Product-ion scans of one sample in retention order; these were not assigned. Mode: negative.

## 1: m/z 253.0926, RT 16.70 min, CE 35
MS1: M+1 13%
M/Z,Abundance
83.113,427
133.022,3410
154.872,1317
162.817,987
164.808,2510
166.922,1052
179.052,804
191.158,444
192.839,1407
207.082,9999
209.046,2075
225.181,789
235.065,2946

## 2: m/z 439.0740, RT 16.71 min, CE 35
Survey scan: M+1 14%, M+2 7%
M/Z,Abundance
215.018,300
259.176,759
277.272,294
286.981,312
303.170,254
305.029,9999
334.970,255
341.144,316
349.142,332
374.970,526
376.968,232
393.178,228
421.200,432

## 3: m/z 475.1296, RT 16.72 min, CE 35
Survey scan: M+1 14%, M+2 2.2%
M/Z,Abundance
132.841,9999
191.075,621
329.060,1078
344.958,666
368.960,794
370.983,1549
377.251,672
385.166,2458
387.117,830
389.139,820
395.195,798
411.004,1520
415.141,1426
428.804,853
430.839,1691
438.870,2876
456.960,9882
458.115,488

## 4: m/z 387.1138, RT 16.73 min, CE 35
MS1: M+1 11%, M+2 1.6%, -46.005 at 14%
M/Z,Abundance
341.117,9999

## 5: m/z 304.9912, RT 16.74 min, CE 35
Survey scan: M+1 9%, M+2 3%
M/Z,Abundance
114.978,835
132.930,9999
245.094,480
287.038,428

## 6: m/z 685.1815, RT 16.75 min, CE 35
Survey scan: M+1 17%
M/Z,Abundance
216.977,330
283.171,202
302.927,404
321.245,471
343.030,2031
345.082,679
362.996,430
437.273,213
521.191,840
581.394,1405
625.305,2302
640.905,304
667.207,9999

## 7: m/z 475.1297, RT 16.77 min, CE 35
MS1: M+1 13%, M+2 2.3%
M/Z,Abundance
133.025,9999
218.900,269
297.316,536
313.079,427
341.303,646
343.193,1667
344.100,373
345.259,1659
370.020,591
371.148,357
376.230,268
385.063,2474
412.774,1888
421.305,614
428.952,2087
431.154,3427
455.680,570
457.079,5585

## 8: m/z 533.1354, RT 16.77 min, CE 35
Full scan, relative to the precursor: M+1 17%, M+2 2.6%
M/Z,Abundance
191.059,9999
340.815,1658
343.126,796
357.186,1935
383.411,2201
433.189,1686
441.524,2500
445.988,2077
470.914,832
472.969,3025
496.967,1241
501.348,1265
514.793,926

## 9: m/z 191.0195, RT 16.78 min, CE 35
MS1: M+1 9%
M/Z,Abundance
110.898,9999
172.923,3164

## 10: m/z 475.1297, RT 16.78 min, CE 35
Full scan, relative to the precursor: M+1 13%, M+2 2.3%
M/Z,Abundance
133.992,290
135.838,750
287.089,576
291.235,480
301.074,399
303.339,312
305.113,7968
328.950,1601
342.006,701
343.058,9999
361.063,376
387.154,1125
397.179,5761
415.362,353
433.004,729
447.119,564
457.211,868
459.191,2973

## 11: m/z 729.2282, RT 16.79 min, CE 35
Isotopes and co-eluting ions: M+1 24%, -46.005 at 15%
M/Z,Abundance
255.213,658
297.071,625
386.995,9999
471.314,2350
581.401,626
593.161,768
631.222,422
632.358,3300
664.727,400
709.085,476

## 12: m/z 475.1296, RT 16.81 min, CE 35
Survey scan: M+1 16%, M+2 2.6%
M/Z,Abundance
132.967,5268
313.062,480
329.102,2392
339.320,1406
341.133,3293
343.236,842
344.218,2639
345.009,1705
371.154,5151
377.338,261
385.136,876
403.174,612
412.994,1272
415.279,505
430.724,1241
455.355,238
457.148,9999

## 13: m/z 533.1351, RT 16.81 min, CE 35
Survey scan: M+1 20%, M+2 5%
M/Z,Abundance
191.195,9999
339.744,2539
397.958,3049
403.176,2798
428.939,1506
435.305,7607
440.914,1568
443.979,2146
445.020,3571
458.819,2490
514.916,1933

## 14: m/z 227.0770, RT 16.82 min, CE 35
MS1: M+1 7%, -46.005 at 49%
M/Z,Abundance
181.023,9999

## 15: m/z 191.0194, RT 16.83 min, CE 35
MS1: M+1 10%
M/Z,Abundance
110.892,9999
129.041,236
172.994,3188

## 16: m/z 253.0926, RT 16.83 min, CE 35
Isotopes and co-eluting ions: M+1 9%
M/Z,Abundance
74.900,287
87.042,841
97.071,615
113.030,259
120.945,377
132.877,1338
137.973,671
147.084,1182
164.902,901
166.938,477
179.098,1654
183.108,1069
184.815,246
188.877,965
190.997,581
207.150,9999
209.154,2571
234.926,4069

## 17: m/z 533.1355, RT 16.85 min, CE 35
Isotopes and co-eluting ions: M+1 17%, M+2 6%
M/Z,Abundance
190.967,9999
233.019,381
372.854,381
403.073,2448
416.491,689
444.992,467
446.093,1229
452.959,2856
473.176,1701
494.560,3545

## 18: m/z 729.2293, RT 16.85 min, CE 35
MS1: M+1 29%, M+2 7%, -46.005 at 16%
M/Z,Abundance
252.967,9999
291.307,5224
369.239,1191
447.186,4040
520.955,5654
567.060,4614
583.112,3999
595.208,9101
682.045,4533
683.394,2593
693.436,5927

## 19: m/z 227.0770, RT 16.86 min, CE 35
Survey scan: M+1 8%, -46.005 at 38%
M/Z,Abundance
181.009,9999

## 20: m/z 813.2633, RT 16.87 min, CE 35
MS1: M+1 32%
M/Z,Abundance
366.244,3303
373.371,2431
581.058,3918
620.922,1692
723.148,9999

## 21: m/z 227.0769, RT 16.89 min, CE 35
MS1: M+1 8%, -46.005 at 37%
M/Z,Abundance
180.959,9999

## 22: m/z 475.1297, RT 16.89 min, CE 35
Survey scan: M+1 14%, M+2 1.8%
M/Z,Abundance
284.071,919
328.250,610
341.695,8944
343.123,2590
344.144,3752
345.308,1833
360.992,1610
369.966,2394
377.696,3420
379.690,2335
386.170,2759
413.921,2512
431.930,6113
432.686,5219
457.907,9999

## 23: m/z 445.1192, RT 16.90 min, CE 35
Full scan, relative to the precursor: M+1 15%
M/Z,Abundance
202.894,903
289.035,1413
296.866,564
310.882,4853
312.980,3332
328.981,1443
340.979,8988
349.058,2136
354.926,6083
361.405,989
377.780,1114
381.244,599
383.299,543
401.099,525
409.163,1638
412.111,525
427.014,9999
428.119,968

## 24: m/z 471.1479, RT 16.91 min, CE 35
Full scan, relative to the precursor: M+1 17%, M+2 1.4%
M/Z,Abundance
341.145,9999
342.169,2104

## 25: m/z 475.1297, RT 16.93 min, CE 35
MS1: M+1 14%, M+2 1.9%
M/Z,Abundance
132.839,1348
298.031,1265
299.905,1047
326.006,667
342.065,9999
346.170,1334
357.895,690
360.110,2910
370.010,1886
377.988,3796
386.057,486
387.943,1180
396.382,2440
401.093,1061
414.040,1736
417.040,894
456.050,659
457.896,2334

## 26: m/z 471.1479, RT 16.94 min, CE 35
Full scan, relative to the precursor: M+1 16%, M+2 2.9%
M/Z,Abundance
341.176,9999
342.286,4245
426.016,281

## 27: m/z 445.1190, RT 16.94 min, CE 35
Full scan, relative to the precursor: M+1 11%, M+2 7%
M/Z,Abundance
288.147,1020
297.045,593
311.038,1367
313.366,816
315.013,1161
325.173,346
336.225,316
341.159,9999
347.178,1299
349.259,319
355.007,613
361.232,1129
365.359,834
381.172,1178
383.111,286
395.321,301
409.110,429
427.105,9330

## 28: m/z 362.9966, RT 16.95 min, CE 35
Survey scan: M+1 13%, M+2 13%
M/Z,Abundance
110.911,584
191.015,9999
233.177,242
303.022,202
345.230,450

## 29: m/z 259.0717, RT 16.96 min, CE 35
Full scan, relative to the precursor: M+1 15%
M/Z,Abundance
129.027,9999
213.016,500

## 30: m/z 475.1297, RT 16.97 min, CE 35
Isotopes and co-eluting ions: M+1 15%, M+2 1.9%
M/Z,Abundance
286.058,1958
308.184,1759
310.287,2267
311.105,3645
327.955,1273
342.204,1348
343.265,3750
344.924,9999
371.259,1970
383.194,1858
404.080,5541
413.984,2440
414.968,3171
416.034,6977
429.756,6484
433.313,3103
439.757,3154
457.712,9057

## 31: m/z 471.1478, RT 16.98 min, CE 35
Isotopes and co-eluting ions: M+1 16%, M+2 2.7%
M/Z,Abundance
341.154,9999
342.158,3261
426.045,489

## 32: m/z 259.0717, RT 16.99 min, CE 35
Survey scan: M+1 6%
M/Z,Abundance
128.940,9999
213.069,213

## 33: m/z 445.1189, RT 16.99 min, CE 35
M/Z,Abundance
174.999,535
285.116,1269
311.072,324
315.126,2600
325.332,353
340.975,9237
347.069,1907
349.129,776
353.190,1163
355.143,1330
381.243,1509
382.982,403
398.867,2049
400.077,339
403.126,799
408.887,299
421.445,2636
426.983,9999

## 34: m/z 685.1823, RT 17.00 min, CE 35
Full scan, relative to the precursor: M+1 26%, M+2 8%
M/Z,Abundance
216.956,318
303.120,494
321.078,385
342.892,1553
345.286,308
363.178,746
437.322,300
521.312,2558
539.335,809
581.234,1192
625.269,2771
639.013,257
667.254,9999

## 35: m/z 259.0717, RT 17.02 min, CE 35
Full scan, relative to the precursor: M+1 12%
M/Z,Abundance
128.930,9999
212.995,307

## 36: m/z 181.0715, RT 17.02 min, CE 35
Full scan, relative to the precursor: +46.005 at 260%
M/Z,Abundance
59.005,378
72.974,309
84.912,510
86.974,234
88.986,2795
100.959,3772
112.990,928
114.965,569
118.923,3325
130.959,1376
143.060,1100
148.913,888
160.963,738
163.075,9999

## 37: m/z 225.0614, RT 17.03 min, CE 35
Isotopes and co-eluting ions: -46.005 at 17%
M/Z,Abundance
125.124,360
128.910,362
134.983,285
152.966,662
157.019,243
162.922,331
179.024,9999
180.998,892
182.946,667
207.049,529

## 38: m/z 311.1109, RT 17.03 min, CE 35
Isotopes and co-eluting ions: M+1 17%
M/Z,Abundance
128.960,9999
265.136,324
293.214,210

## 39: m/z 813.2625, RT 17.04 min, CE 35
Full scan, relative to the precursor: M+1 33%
M/Z,Abundance
651.409,9999

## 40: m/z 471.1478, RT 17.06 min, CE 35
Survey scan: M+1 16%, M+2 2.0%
M/Z,Abundance
341.163,9999
387.131,245
425.100,750

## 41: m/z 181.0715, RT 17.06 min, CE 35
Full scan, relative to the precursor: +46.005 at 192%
M/Z,Abundance
59.001,614
71.015,500
73.033,266
85.055,430
88.966,2956
100.873,3779
113.031,1169
115.009,303
118.975,3569
130.960,1766
143.075,1152
148.962,958
160.974,721
163.005,9999

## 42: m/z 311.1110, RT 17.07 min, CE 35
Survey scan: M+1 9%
M/Z,Abundance
128.955,9999
191.104,341
266.976,252
293.154,300

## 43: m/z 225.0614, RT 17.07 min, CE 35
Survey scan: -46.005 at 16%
M/Z,Abundance
127.090,492
129.042,214
177.167,213
178.996,9999
181.012,756
182.928,1023
196.927,238
207.056,723

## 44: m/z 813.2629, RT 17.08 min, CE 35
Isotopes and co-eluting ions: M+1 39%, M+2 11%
M/Z,Abundance
322.835,1509
366.877,1360
471.232,3437
485.121,1001
599.376,2737
618.824,9999
621.141,1919
678.875,4138
683.168,1348
685.234,1802
769.077,6791
795.122,4672

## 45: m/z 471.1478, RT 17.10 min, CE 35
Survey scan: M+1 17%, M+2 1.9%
M/Z,Abundance
341.149,9999
425.058,499

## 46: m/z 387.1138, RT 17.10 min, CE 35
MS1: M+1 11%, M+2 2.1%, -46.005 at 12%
M/Z,Abundance
341.178,9999

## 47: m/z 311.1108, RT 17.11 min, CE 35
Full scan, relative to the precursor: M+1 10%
M/Z,Abundance
128.907,9999
293.124,241

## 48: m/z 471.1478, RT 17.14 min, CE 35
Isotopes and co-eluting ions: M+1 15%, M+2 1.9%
M/Z,Abundance
341.143,9999
424.951,264

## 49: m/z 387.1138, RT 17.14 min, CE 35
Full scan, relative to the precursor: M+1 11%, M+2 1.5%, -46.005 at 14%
M/Z,Abundance
341.169,9999

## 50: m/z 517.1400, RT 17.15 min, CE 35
M/Z,Abundance
175.102,2181
327.333,883
343.079,8383
361.055,6557
382.094,2934
383.082,943
413.318,9999
437.139,2086
470.526,879
484.937,684
499.295,3618

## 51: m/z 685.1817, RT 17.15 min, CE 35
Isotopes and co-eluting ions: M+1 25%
M/Z,Abundance
216.923,353
303.307,354
321.243,281
343.046,1537
345.126,512
482.806,208
492.302,445
493.355,308
521.263,2529
539.190,1531
581.351,2666
625.356,4040
667.146,9999
667.772,292

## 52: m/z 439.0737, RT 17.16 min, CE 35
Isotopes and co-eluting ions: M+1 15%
M/Z,Abundance
129.106,1457
191.174,2563
230.816,1507
241.148,1689
271.085,4758
277.136,1415
291.094,1737
296.819,1606
305.136,1972
308.194,1891
309.103,2837
310.120,1568
329.979,1775
341.119,2372
393.098,3208
402.982,3828
413.039,1488
421.002,9999

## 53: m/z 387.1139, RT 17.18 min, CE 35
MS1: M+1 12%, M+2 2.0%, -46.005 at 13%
M/Z,Abundance
341.154,9999

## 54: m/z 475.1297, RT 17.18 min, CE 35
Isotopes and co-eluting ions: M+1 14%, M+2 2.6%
M/Z,Abundance
217.193,386
278.813,2004
301.247,652
324.966,517
327.254,679
341.247,2154
343.184,3503
345.365,2639
368.931,1296
371.091,1006
385.172,2881
386.935,765
394.876,3894
413.185,439
430.365,1959
431.248,386
457.050,9999

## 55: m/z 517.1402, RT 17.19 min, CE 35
M/Z,Abundance
175.201,9999
319.103,1478
325.297,1604
328.760,6293
349.902,4140
383.432,1401
385.340,1985
453.283,8070
457.390,3008
471.169,935
487.003,4895
498.954,3217
499.601,2517

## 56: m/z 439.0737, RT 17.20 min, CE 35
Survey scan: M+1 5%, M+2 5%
M/Z,Abundance
133.048,1878
174.054,2768
229.977,1825
257.294,2563
259.134,9999
263.128,5517
268.197,1889
270.996,5522
304.980,3791
308.232,3010
309.192,3359
327.160,1838
334.898,7660
341.364,4567
393.277,2237
394.780,2707
405.117,2568
421.107,9823

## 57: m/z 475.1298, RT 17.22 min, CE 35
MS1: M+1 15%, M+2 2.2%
M/Z,Abundance
133.129,1575
287.233,1057
307.050,1742
327.251,1139
340.829,1755
342.320,1450
343.259,4936
344.222,4231
345.179,9999
369.005,858
370.975,1709
385.137,3657
386.955,947
413.057,1748
428.359,1200
431.286,1052
455.159,3401
457.055,5693

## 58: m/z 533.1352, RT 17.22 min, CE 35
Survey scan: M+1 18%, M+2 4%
M/Z,Abundance
169.060,6977
191.178,3618
307.179,9999
389.252,4851
403.058,4231
429.184,3078
460.054,2888
489.119,6996
514.742,5190

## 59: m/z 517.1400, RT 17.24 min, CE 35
M/Z,Abundance
156.844,3164
174.885,9999
282.970,1903
285.262,4624
319.049,4929
325.242,994
386.740,3989
401.020,3005
412.873,939
429.118,995
431.043,2614
473.054,3259
476.828,1398
499.147,2374

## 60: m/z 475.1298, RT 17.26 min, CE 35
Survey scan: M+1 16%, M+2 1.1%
M/Z,Abundance
251.138,853
301.169,1721
323.909,2173
327.014,2198
341.163,3208
342.307,1935
343.106,2049
344.400,6201
345.219,6474
371.050,2279
385.392,4746
395.182,785
412.877,2224
415.010,1005
430.876,1410
452.895,1087
455.113,925
457.056,9999

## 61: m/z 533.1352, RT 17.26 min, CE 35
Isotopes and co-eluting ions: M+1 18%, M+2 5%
M/Z,Abundance
191.149,9999
212.061,2705
357.058,1379
364.903,1246
403.150,3310
404.273,3283
413.071,4980
435.158,2527
448.792,4267
514.950,9564

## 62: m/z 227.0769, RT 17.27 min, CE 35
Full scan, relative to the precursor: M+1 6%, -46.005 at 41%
M/Z,Abundance
96.923,693
181.026,9999

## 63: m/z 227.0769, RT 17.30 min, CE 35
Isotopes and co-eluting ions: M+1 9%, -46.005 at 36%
M/Z,Abundance
96.821,653
128.910,242
181.060,9999

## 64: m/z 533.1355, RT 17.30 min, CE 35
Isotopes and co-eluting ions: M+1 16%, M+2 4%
M/Z,Abundance
191.038,1571
403.045,2219
413.292,1550
489.148,9999
490.229,2815
515.428,3586

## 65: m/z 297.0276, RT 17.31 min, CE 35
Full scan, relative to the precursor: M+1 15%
M/Z,Abundance
128.906,9999

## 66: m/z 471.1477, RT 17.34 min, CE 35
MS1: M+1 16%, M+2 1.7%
M/Z,Abundance
341.167,9999
342.207,625

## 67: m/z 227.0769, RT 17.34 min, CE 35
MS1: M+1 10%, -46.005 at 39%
M/Z,Abundance
96.930,801
181.098,9999

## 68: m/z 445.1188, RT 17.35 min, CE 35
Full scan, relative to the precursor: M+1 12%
M/Z,Abundance
263.036,251
268.959,250
271.040,958
277.115,572
312.974,2744
314.961,9999
341.128,3991
352.936,602
355.159,3125
357.160,319
381.092,940
397.207,534
399.094,364
400.429,487
401.223,232
402.491,478
425.310,489
427.037,4838

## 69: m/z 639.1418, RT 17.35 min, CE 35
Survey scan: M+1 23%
M/Z,Abundance
297.088,9999
490.849,420
504.900,719
509.144,250
512.122,418

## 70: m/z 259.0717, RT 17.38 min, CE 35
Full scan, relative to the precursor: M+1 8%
M/Z,Abundance
128.944,9999

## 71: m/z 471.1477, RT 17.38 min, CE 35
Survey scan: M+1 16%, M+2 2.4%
M/Z,Abundance
341.143,9999
342.157,862

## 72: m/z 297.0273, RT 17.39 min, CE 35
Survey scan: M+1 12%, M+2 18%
M/Z,Abundance
128.947,9999

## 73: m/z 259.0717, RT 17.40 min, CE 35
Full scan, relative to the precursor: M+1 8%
M/Z,Abundance
129.057,9999
130.068,9169
213.921,445
216.003,328

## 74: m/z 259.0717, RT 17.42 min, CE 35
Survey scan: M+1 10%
M/Z,Abundance
128.988,9999

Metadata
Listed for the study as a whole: Petroselinum crispum, blank sample
Instrument: LTQ-FT (Thermo Fisher Scientific)
Sample: organism: Petroselinum crispum; treatment: cultivation shelf grown, 15N labeled; cultivar: Paramount
Dataset: LC-MS analysis of parsley
